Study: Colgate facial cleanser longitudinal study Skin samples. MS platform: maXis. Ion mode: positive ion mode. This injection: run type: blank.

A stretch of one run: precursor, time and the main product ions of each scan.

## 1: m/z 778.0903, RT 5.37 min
778.0786 / 38, 736.0372 / 26, 701.3690 / 10, 695.0076 / 10, 693.9959 / 100, 561.9700 / 18, 437.1916 / 14, 409.9492 / 11, 360.1915 / 11, 241.0039 / 15

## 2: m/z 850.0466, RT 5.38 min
850.0490 / 60, 809.0078 / 18, 808.0047 / 100, 695.9921 / 9, 675.9865 / 13, 543.9587 / 12, 471.9560 / 12, 409.9603 / 7, 236.9575 / 11, 234.9780 / 9

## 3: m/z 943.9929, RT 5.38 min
943.9907 / 100, 771.2290 / 7, 670.0555 / 12, 655.2943 / 7, 607.1372 / 9, 375.0601 / 9, 344.1667 / 8, 335.1878 / 8, 312.1336 / 7, 253.1317 / 12

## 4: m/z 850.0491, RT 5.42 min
850.0566 / 42, 809.0079 / 13, 807.9997 / 100, 695.9978 / 5, 675.9804 / 7, 655.9754 / 7, 635.9751 / 7, 543.9547 / 8, 324.9308 / 5, 247.9355 / 6

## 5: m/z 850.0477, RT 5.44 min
850.0432 / 28, 809.0097 / 40, 807.9976 / 100, 675.9749 / 12, 431.9605 / 10, 391.9303 / 9, 319.9305 / 11, 299.9302 / 10, 297.9338 / 12, 257.9612 / 9

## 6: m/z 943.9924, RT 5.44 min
943.9894 / 100, 677.9830 / 8, 452.2348 / 7, 430.8253 / 9, 403.9204 / 8, 365.9924 / 8, 345.0367 / 10, 333.1556 / 14, 267.0152 / 8, 225.1151 / 11

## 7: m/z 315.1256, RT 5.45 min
268.0974 / 10, 255.1267 / 12, 206.1966 / 13, 177.0141 / 14, 169.1235 / 10, 150.0628 / 13, 149.0610 / 100

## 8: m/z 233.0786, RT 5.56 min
233.0768 / 100, 171.1401 / 10, 166.1246 / 5

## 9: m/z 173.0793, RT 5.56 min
173.0778 / 100, 154.0860 / 11, 130.9617 / 6, 130.0355 / 10

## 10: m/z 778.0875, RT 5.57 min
694.9987 / 55, 693.9865 / 100, 561.9856 / 41, 521.9678 / 22, 511.0656 / 36, 429.9719 / 39, 385.1866 / 20, 299.9335 / 23, 243.1027 / 19, 215.0874 / 21

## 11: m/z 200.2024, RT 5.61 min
200.2021 / 100, 154.0658 / 12

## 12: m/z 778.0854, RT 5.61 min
778.0901 / 33, 737.0558 / 25, 736.0300 / 56, 694.9885 / 27, 694.1179 / 19, 693.9930 / 100, 690.9827 / 17, 561.9620 / 17, 556.0729 / 18, 163.1513 / 21

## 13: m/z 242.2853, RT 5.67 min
242.2845 / 100, 85.1029 / 6

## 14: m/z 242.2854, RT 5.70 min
242.2865 / 100, 225.1794 / 7, 165.0900 / 7, 126.0563 / 8, 113.1308 / 6

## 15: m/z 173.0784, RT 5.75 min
173.0781 / 100, 128.0867 / 21

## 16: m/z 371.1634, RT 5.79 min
371.1617 / 100, 347.1935 / 15, 337.1871 / 13, 335.1848 / 20, 330.0640 / 4, 311.1966 / 28, 298.1160 / 25, 281.0613 / 17, 258.0626 / 12

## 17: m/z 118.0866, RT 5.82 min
118.0862 / 100

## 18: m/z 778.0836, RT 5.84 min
778.0899 / 19, 775.9767 / 14, 736.0364 / 20, 694.9902 / 32, 693.9828 / 100, 561.9720 / 13, 294.7974 / 13, 246.9307 / 13, 191.1427 / 16, 159.0651 / 19

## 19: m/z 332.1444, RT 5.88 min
271.2248 / 14, 271.1078 / 14, 268.9906 / 16, 253.0014 / 16, 207.1244 / 15, 197.0807 / 18, 169.1564 / 16, 149.0596 / 100, 138.9042 / 24, 95.0510 / 23

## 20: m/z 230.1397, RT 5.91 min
230.1393 / 100, 153.1225 / 12, 123.0430 / 27, 103.0756 / 37, 89.0576 / 31

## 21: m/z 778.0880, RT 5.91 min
736.0476 / 55, 694.9990 / 37, 693.9957 / 100, 463.0260 / 25, 347.9820 / 20, 305.8835 / 35, 302.1420 / 22, 288.0579 / 19, 194.0115 / 23, 175.1246 / 24

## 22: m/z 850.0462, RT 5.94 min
850.0378 / 36, 809.0116 / 20, 808.0009 / 100, 732.9637 / 6, 675.9711 / 16, 425.2060 / 6, 357.9240 / 6, 246.9288 / 6, 245.9499 / 8, 227.9349 / 6

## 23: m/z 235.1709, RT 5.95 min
235.1716 / 100, 217.1027 / 11, 180.1120 / 13, 179.1037 / 10, 177.0851 / 11, 163.0717 / 14, 112.1079 / 17

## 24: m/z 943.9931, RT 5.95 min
943.9919 / 100, 855.0308 / 12, 720.9932 / 9, 629.2285 / 8, 537.1459 / 8, 446.0023 / 8, 310.9978 / 9, 293.9903 / 8, 265.1432 / 11, 196.9915 / 10

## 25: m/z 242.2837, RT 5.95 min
242.2869 / 100, 223.2086 / 15, 222.9499 / 5

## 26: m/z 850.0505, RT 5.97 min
850.0448 / 56, 810.0116 / 11, 808.9973 / 17, 808.0026 / 100, 675.9936 / 14, 675.9615 / 12, 655.9673 / 14, 451.9434 / 7, 431.9522 / 17, 299.9302 / 11

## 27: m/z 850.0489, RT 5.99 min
850.0427 / 26, 808.9965 / 6, 808.0060 / 100, 675.9871 / 8, 655.9720 / 8, 561.9941 / 7, 472.0087 / 7, 431.9382 / 8, 320.9252 / 6, 289.9466 / 9

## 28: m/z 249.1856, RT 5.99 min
249.1855 / 100, 193.1188 / 10

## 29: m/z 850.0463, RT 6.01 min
850.0488 / 73, 809.0040 / 21, 807.9970 / 100, 675.9805 / 23, 656.9649 / 6, 563.9686 / 16, 431.9447 / 10, 429.9616 / 6, 275.9790 / 6, 230.9466 / 7

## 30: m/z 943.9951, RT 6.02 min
944.0034 / 100, 869.0902 / 7, 727.2772 / 13, 708.9354 / 9, 529.0526 / 8, 463.9572 / 11, 375.1358 / 9, 283.0217 / 11, 256.1223 / 11, 113.0184 / 15
